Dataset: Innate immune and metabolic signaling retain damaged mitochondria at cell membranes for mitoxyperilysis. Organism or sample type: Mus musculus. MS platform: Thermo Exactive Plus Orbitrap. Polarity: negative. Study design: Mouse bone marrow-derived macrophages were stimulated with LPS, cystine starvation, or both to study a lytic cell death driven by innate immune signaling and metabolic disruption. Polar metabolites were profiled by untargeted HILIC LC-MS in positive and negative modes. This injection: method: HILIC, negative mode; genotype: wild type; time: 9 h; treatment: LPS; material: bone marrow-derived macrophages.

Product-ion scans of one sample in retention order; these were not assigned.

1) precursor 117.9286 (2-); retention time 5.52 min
strong (>30%): 117.929
medium (5-30%): 100.926
weak (<5%): 74.033

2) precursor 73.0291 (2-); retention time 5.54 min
strong (>30%): 73.029
medium (5-30%): 55.018
weak (<5%): 87.942 56.565 87.046 62.682 56.006 60.718 88.206 61.148 66.081 57.715 55.959

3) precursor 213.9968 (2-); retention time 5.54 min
strong (>30%): 129.019 85.029
medium (5-30%): 61.988

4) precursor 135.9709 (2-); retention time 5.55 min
strong (>30%): 135.971
medium (5-30%): 109.942 80.965
weak (<5%): 105.960 91.634

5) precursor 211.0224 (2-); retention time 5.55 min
strong (>30%): 129.019 85.029
medium (5-30%): 91.633 151.001 166.944 139.077 138.949 110.954
weak (<5%): 129.056

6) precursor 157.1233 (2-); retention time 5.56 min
strong (>30%): 157.123
weak (<5%): 113.061 149.955 57.151 147.402 114.410 168.334 98.340 73.975 91.320 82.618 124.475 90.182 88.618 61.089

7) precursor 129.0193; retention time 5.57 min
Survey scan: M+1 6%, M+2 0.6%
strong (>30%): 85.029
medium (5-30%): 129.019

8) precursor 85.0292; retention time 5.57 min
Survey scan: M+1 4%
strong (>30%): 85.029

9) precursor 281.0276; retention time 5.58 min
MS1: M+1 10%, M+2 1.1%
strong (>30%): 129.019 85.029
weak (<5%): 151.001

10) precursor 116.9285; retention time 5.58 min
strong (>30%): 116.929
medium (5-30%): 99.926
weak (<5%): 73.029

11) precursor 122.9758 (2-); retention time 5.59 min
strong (>30%): 122.976 79.957 94.981
weak (<5%): 64.970 91.633

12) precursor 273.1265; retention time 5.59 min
strong (>30%): 96.960
medium (5-30%): 273.127
weak (<5%): 211.229 223.911 189.128 102.058

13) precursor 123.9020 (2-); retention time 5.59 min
strong (>30%): 123.902
weak (<5%): 79.957 95.984 94.981 80.956

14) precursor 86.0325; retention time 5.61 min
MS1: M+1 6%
strong (>30%): 86.033

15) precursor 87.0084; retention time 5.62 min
strong (>30%): 87.009
weak (<5%): 56.054 61.038

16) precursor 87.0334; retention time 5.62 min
strong (>30%): 87.034
weak (<5%): 63.931 58.920 51.071

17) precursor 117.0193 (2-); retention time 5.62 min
strong (>30%): 99.926
medium (5-30%): 73.029 117.019

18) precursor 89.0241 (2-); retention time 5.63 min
strong (>30%): 89.024
weak (<5%): 90.669 60.975 73.722 81.785 63.875 83.107 85.186 63.930 56.480 55.249 52.931 54.416 52.368 51.862 53.703

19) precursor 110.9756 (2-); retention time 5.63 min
strong (>30%): 110.976
medium (5-30%): 79.957 67.018
weak (<5%): 95.952 80.965 91.633

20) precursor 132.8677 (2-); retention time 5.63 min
strong (>30%): 132.868
weak (<5%): 115.004 87.045 89.049 75.008 71.013 143.927 150.196 85.029 129.284 79.339 79.050 68.571 71.813 56.119 57.862 118.155 62.462

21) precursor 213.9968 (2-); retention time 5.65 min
strong (>30%): 129.019 85.029
medium (5-30%): 61.988

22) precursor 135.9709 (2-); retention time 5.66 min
strong (>30%): 135.971
medium (5-30%): 109.942 80.965
weak (<5%): 105.961

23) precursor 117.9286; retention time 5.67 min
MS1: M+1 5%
strong (>30%): 117.929
medium (5-30%): 100.926

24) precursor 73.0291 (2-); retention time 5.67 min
strong (>30%): 73.029
medium (5-30%): 55.018
weak (<5%): 80.443 84.425 57.026 50.659 51.500 59.787 52.638

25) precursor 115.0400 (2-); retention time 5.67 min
strong (>30%): 71.050 71.013 115.040
medium (5-30%): 97.931 97.030

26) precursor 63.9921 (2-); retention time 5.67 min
strong (>30%): 63.992
weak (<5%): 63.962

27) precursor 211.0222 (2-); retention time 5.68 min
strong (>30%): 129.019 85.029
medium (5-30%): 166.944 151.001 138.949
weak (<5%): 98.642 98.278 177.070 209.447 96.953 85.600 66.544 180.443 77.479 192.421 158.548 206.559 78.120

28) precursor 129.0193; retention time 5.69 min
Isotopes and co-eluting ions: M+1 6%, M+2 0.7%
strong (>30%): 85.029
medium (5-30%): 129.019

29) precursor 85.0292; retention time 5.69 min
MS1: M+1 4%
strong (>30%): 85.029

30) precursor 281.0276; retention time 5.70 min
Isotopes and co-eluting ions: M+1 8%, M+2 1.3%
strong (>30%): 129.019 85.029
weak (<5%): 151.001

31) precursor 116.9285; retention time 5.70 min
strong (>30%): 116.929
medium (5-30%): 99.926
weak (<5%): 73.029

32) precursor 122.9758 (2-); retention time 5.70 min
strong (>30%): 122.976 79.957 94.981
weak (<5%): 64.970

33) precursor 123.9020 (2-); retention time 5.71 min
strong (>30%): 123.902
weak (<5%): 79.957 94.981 80.957

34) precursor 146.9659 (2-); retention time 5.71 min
strong (>30%): 61.988
medium (5-30%): 85.029
weak (<5%): 129.019 73.029

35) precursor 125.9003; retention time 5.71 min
strong (>30%): 125.900
weak (<5%): 56.980 57.975 85.073

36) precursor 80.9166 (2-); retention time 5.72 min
strong (>30%): 80.917
weak (<5%): 80.965

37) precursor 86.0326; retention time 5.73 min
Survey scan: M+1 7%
strong (>30%): 86.033
weak (<5%): 69.036

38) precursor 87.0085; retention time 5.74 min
strong (>30%): 87.009
medium (5-30%): 53.061

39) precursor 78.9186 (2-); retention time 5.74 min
strong (>30%): 78.919
weak (<5%): 63.962

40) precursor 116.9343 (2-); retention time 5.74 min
strong (>30%): 99.926
medium (5-30%): 73.029

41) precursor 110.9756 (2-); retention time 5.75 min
strong (>30%): 110.976
medium (5-30%): 79.957
weak (<5%): 67.018 95.952 95.934 80.965 77.036 121.346 91.633 84.366

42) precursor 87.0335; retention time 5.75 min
strong (>30%): 87.034
medium (5-30%): 87.036 66.063
weak (<5%): 54.075

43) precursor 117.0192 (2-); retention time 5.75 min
strong (>30%): 99.926
medium (5-30%): 73.029

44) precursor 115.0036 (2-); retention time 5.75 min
strong (>30%): 71.050 71.013
medium (5-30%): 115.004 97.030 97.931

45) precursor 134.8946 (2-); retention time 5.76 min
strong (>30%): 134.895
weak (<5%): 61.758 139.799 78.649 58.153 86.422 119.667 70.775 59.878 73.359 51.136 60.672

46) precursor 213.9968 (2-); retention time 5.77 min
strong (>30%): 129.019 85.029
medium (5-30%): 61.988

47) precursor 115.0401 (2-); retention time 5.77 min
strong (>30%): 71.050 115.040 71.013
medium (5-30%): 97.030
weak (<5%): 97.931

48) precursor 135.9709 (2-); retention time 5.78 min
strong (>30%): 135.971
medium (5-30%): 109.942 80.965
weak (<5%): 105.960 79.957

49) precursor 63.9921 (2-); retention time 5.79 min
strong (>30%): 63.992
weak (<5%): 54.334

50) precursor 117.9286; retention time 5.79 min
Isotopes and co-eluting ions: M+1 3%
strong (>30%): 117.929
medium (5-30%): 100.926
weak (<5%): 63.038

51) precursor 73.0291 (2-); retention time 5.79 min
strong (>30%): 73.029
medium (5-30%): 55.018
weak (<5%): 83.076 59.134 83.433 76.041 71.158 52.271 57.946 57.286 51.530 69.677

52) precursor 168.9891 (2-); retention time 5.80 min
strong (>30%): 168.990
medium (5-30%): 180.811 160.172 133.976 68.954 118.225 93.183 57.647 53.777 50.230
weak (<5%): 51.500 54.443 53.446

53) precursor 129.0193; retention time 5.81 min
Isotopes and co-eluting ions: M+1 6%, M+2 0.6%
strong (>30%): 85.029
medium (5-30%): 129.019

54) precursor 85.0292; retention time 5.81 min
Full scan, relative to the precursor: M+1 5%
strong (>30%): 85.029
weak (<5%): 55.080

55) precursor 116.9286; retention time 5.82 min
strong (>30%): 116.929
medium (5-30%): 99.926
weak (<5%): 73.029

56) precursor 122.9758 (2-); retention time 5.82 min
strong (>30%): 122.976 79.957 94.981
weak (<5%): 64.970 59.013

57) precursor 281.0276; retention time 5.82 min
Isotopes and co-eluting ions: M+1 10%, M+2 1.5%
strong (>30%): 129.019 85.029

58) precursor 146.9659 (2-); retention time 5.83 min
strong (>30%): 61.988

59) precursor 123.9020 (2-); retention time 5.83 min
strong (>30%): 123.902
weak (<5%): 79.957 94.981 80.957 95.980

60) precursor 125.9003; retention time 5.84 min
strong (>30%): 125.900
weak (<5%): 56.980 57.975

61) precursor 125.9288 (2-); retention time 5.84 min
strong (>30%): 125.929
weak (<5%): 128.820 94.987 96.691 123.693

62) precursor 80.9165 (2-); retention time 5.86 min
strong (>30%): 80.917

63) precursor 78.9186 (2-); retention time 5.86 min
strong (>30%): 78.919

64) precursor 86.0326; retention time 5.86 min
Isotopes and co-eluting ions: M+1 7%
strong (>30%): 86.033
weak (<5%): 68.755 51.067

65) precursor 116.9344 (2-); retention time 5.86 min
strong (>30%): 116.934 99.926
medium (5-30%): 73.029

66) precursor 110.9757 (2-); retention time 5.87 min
strong (>30%): 110.976
medium (5-30%): 79.957
weak (<5%): 80.965 95.952 67.018

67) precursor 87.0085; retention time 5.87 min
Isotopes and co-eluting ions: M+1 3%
strong (>30%): 87.009
medium (5-30%): 74.908 61.034

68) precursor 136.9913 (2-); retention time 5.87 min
strong (>30%): 136.991 79.957
medium (5-30%): 93.034 64.970
weak (<5%): 73.029 59.013 107.908 158.027 122.993 78.918 141.273 122.556 97.857 124.955 80.292 51.759 87.350 75.909

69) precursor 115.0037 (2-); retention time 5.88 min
strong (>30%): 71.050 71.013
medium (5-30%): 115.004 97.030
weak (<5%): 97.931

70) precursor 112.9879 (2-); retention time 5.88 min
strong (>30%): 68.995 112.988
medium (5-30%): 95.952 123.546 93.672 51.341 117.774 126.694 74.368 78.830
weak (<5%): 65.253

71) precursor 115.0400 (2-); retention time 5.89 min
strong (>30%): 71.050 115.040
medium (5-30%): 71.013 97.029
weak (<5%): 97.931

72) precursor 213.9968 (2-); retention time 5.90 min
strong (>30%): 129.019 85.029
medium (5-30%): 61.988

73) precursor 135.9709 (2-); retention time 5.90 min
strong (>30%): 135.971
medium (5-30%): 109.942 80.965
weak (<5%): 105.961 79.957

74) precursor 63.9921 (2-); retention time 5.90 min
strong (>30%): 63.992
